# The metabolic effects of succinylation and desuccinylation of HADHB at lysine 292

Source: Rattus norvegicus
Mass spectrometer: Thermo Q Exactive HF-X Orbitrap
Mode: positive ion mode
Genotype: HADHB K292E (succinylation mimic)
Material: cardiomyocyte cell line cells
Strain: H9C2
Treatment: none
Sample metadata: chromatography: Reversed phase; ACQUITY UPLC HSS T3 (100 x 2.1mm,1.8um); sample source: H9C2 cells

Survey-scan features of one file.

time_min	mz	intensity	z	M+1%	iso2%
0.66	366.9759	3.0e7	-	-	-
0.66	448.9807	2.9e7	-	-	-
0.66	802.0249	2.5e7	-	-	-
0.66	612.9869	1.8e7	-	-	-
0.66	638.5153	1.6e7	-	-	-
0.66	761.5171	1.1e7	-	-	-
0.66	966.0280	9.3e6	2	62	-
0.66	254.9828	8.9e6	-	-	-
0.66	646.0022	8.5e6	-	-	-
0.66	858.9927	8.1e6	-	-	-
0.67	104.9929	9.4e8	1	2	-
0.67	202.9699	3.5e7	-	-	-
0.67	146.0187	3.0e7	1	7	-
0.67	120.9663	1.2e7	-	-	-
0.68	246.9331	1.3e8	-	-	-
0.68	328.9370	1.1e8	-	-	-
0.68	350.9198	6.9e7	-	-	-
0.68	146.1656	3.7e7	1	9	-
0.68	473.9624	2.1e7	-	-	-
0.69	164.9296	3.7e8	-	-	-
0.69	142.9483	3.2e8	-	-	-
0.69	326.9575	2.1e7	-	-	-
0.69	96.0425	1.8e7	-	-	-
0.69	186.9122	1.7e7	-	-	-
0.69	224.9518	1.6e7	-	-	-
0.69	408.9586	1.5e7	-	-	-
0.69	125.0211	8.0e6	-	-	-
0.71	244.9539	1.2e8	1	5	28
0.71	222.8890	6.5e7	-	-	-
0.71	302.9120	2.9e7	-	-	-
0.71	180.9040	2.2e7	-	-	-
0.71	224.8854	2.0e7	-	-	-
0.71	304.9104	1.9e7	-	-	-
0.71	302.8293	1.8e7	-	-	-
0.71	282.9092	1.6e7	-	-	-
0.71	400.8066	1.2e7	-	-	-
0.71	384.9167	1.1e7	-	-	-
0.71	304.8276	1.0e7	-	-	-
0.71	402.8040	8.1e6	-	-	-
0.72	220.9090	9.5e7	-	-	-
0.72	222.9069	6.5e7	-	-	-
0.72	162.9511	5.7e7	-	-	-
0.72	280.8466	5.6e7	-	-	-
0.72	282.8453	3.4e7	-	-	-
0.72	340.8020	2.9e7	-	-	-
0.72	338.8050	2.8e7	-	-	-
0.72	516.6749	1.3e7	-	-	-
0.72	420.8303	1.2e7	-	-	-
0.72	224.9028	1.1e7	-	-	-
0.72	478.7875	9.8e6	-	-	-
0.72	536.7473	8.5e6	-	-	-
0.73	80.9486	3.6e8	-	-	-
0.73	82.9454	1.4e8	-	-	-
0.73	138.9069	9.8e7	-	-	-
0.73	198.8629	8.5e7	-	-	-
0.73	140.9036	6.3e7	-	-	-
0.73	278.8689	5.5e7	-	-	-
0.73	280.8642	5.4e7	-	-	-
0.73	338.8251	3.5e7	-	-	-
0.73	336.8252	3.1e7	-	-	-
0.73	396.7839	2.8e7	-	-	-
0.73	394.7859	2.2e7	-	-	-
0.73	282.8632	1.7e7	-	-	-
0.73	340.8224	1.6e7	-	-	-
0.73	514.6792	1.6e7	-	-	-
0.73	632.5949	1.4e7	-	-	-
0.73	452.7422	1.3e7	-	-	-
0.73	236.8840	1.3e7	-	-	-
0.73	574.6359	1.2e7	-	-	-
0.73	318.7750	1.2e7	-	-	-
0.73	142.9006	1.1e7	-	-	-
0.73	296.8381	1.1e7	-	-	-
0.73	238.8811	1.0e7	-	-	-
0.73	294.8416	9.4e6	-	-	-
0.73	688.5618	9.0e6	-	-	-
0.73	634.5907	8.1e6	-	-	-
0.74	256.8199	1.0e8	-	-	-
0.74	196.8655	8.8e7	-	-	-
0.74	254.8235	8.7e7	-	-	-
0.74	96.9224	6.6e7	-	-	-
0.74	314.7802	6.1e7	-	-	-
0.74	258.8175	5.2e7	-	-	-
0.74	316.7773	4.1e7	-	-	-
0.74	312.7814	3.8e7	-	-	-
0.74	200.8587	2.8e7	-	-	-
0.74	272.7954	2.4e7	-	-	-
0.74	370.7403	2.3e7	-	-	-
0.74	98.9194	2.3e7	-	-	-
0.74	270.7972	2.0e7	-	-	-
0.74	212.8397	1.6e7	-	-	-
0.74	214.8363	1.5e7	-	-	-
0.74	330.7537	1.5e7	-	-	-
0.74	274.7923	1.3e7	-	-	-
0.74	260.8159	1.2e7	-	-	-
0.74	390.7088	1.1e7	-	-	-
0.74	332.7514	1.1e7	-	-	-
0.74	448.6691	1.0e7	-	-	-
0.74	328.7574	9.5e6	-	-	-
0.74	112.8960	9.3e6	-	-	-
0.74	228.0365	7.9e6	-	-	-
0.76	261.0874	1.6e8	1	10	4
0.76	154.0587	5.3e7	-	-	-
0.76	283.0702	4.1e7	1	9	-
0.76	374.7344	3.5e7	-	-	-
0.76	430.6964	3.2e7	-	-	-
0.76	432.6943	3.1e7	-	-	-
0.76	490.6520	2.3e7	-	-	-
0.76	136.0486	2.0e7	-	-	-
0.76	164.0294	1.6e7	-	-	-
0.76	548.6129	1.5e7	-	-	-
0.76	428.6978	1.4e7	-	-	-
0.76	606.5704	1.3e7	-	-	-
0.76	458.7158	1.2e7	-	-	-
0.76	388.7102	1.2e7	-	-	-
0.76	546.6107	1.2e7	-	-	-
0.76	277.0630	1.0e7	-	-	-
0.76	446.6721	1.0e7	-	-	-
0.76	608.5639	1.0e7	-	-	-
0.76	271.9658	9.4e6	-	-	-
0.76	604.5695	9.2e6	-	-	-
0.76	214.0061	8.8e6	-	-	-
0.76	506.6252	8.3e6	-	-	-
0.77	132.0772	9.7e8	1	4	-
0.77	104.1075	1.4e8	1	6	-
0.77	148.0609	7.1e7	-	-	-
0.77	137.0712	6.2e7	-	-	-
0.77	184.0730	5.3e7	-	-	-
0.77	120.0659	5.1e7	-	-	-
0.77	90.0555	4.8e7	-	-	-
0.77	372.7371	4.5e7	-	-	-
0.77	258.8645	3.3e7	-	-	-
0.77	203.0523	3.2e7	-	-	-
0.77	130.0502	2.3e7	-	-	-
0.77	147.0766	2.3e7	-	-	-
0.77	406.1322	2.3e7	1	15	-
0.77	260.8631	2.2e7	-	-	-
0.77	488.6566	2.0e7	-	-	-
0.77	456.7162	2.0e7	-	-	-
0.77	434.6915	1.7e7	-	-	-
0.77	376.7323	1.6e7	-	-	-
0.77	200.9064	1.5e7	-	-	-
0.77	318.8207	1.4e7	-	-	-
0.77	492.6474	1.4e7	-	-	-
0.77	316.8224	1.4e7	-	-	-
0.77	376.7790	1.2e7	-	-	-
0.77	192.0240	1.2e7	-	-	-
0.77	434.7397	1.1e7	-	-	-
0.77	454.7223	1.1e7	-	-	-
0.77	550.6111	1.1e7	-	-	-
0.77	158.9220	9.9e6	-	-	-
0.77	374.7794	8.3e6	-	-	-
0.78	116.0712	1.6e8	-	-	-
0.78	153.0771	1.0e8	-	-	-
0.78	118.0866	9.9e7	1	5	-
0.78	182.0812	3.2e7	-	-	-
0.78	308.0904	3.2e7	-	-	-
0.78	114.0665	1.9e7	-	-	-
0.78	218.1385	1.8e7	-	-	-
0.78	219.0414	1.8e7	-	-	-
0.78	150.0586	1.4e7	-	-	-
0.78	133.0737	9.7e6	-	-	-
0.78	162.0760	9.6e6	-	-	-
0.79	139.1462	4.3e7	1	5	-
0.79	330.0736	2.2e7	-	-	-
0.79	132.9871	1.3e7	-	-	-
0.79	241.0239	1.2e7	-	-	-
0.79	86.0970	1.1e7	-	-	-
0.79	93.1408	1.1e7	-	-	-
0.79	170.0613	1.1e7	-	-	-
0.79	352.0555	1.0e7	-	-	-
0.79	374.0382	9.1e6	-	-	-
0.81	121.9745	1.9e7	-	-	-
0.81	174.0142	1.4e7	-	-	-
0.81	197.0407	1.1e7	-	-	-
0.82	104.9929	3.5e8	-	-	-
0.82	220.9090	6.0e7	-	-	-
0.82	105.0426	5.3e7	1	5	-
0.82	162.9511	4.3e7	-	-	-
0.82	222.9069	3.9e7	-	-	-
0.82	164.9471	1.4e7	-	-	-
0.83	186.9960	7.7e7	1	5	-
0.83	268.9979	2.3e7	-	-	-
0.83	146.0187	1.9e7	-	-	-
0.84	135.0031	6.7e7	1	4	-
0.86	183.9751	1.1e7	-	-	-
0.88	227.1260	1.8e7	-	-	-
0.92	185.1149	8.3e7	1	9	-
0.92	83.0610	2.1e7	-	-	-
0.92	76.0399	8.3e6	-	-	-
0.93	206.0550	4.3e7	1	5	-
0.93	148.0039	2.8e7	-	-	-
0.93	110.0206	2.7e7	-	-	-
0.93	94.0457	2.7e7	-	-	-
0.93	197.0005	1.7e7	-	-	-
0.93	229.0994	1.5e7	3	30	-
0.93	169.0586	1.1e7	-	-	-
0.93	82.5377	9.9e6	-	-	-
0.93	104.0710	9.7e6	-	-	-
0.93	102.0345	9.2e6	-	-	-
0.93	165.0511	8.8e6	-	-	-
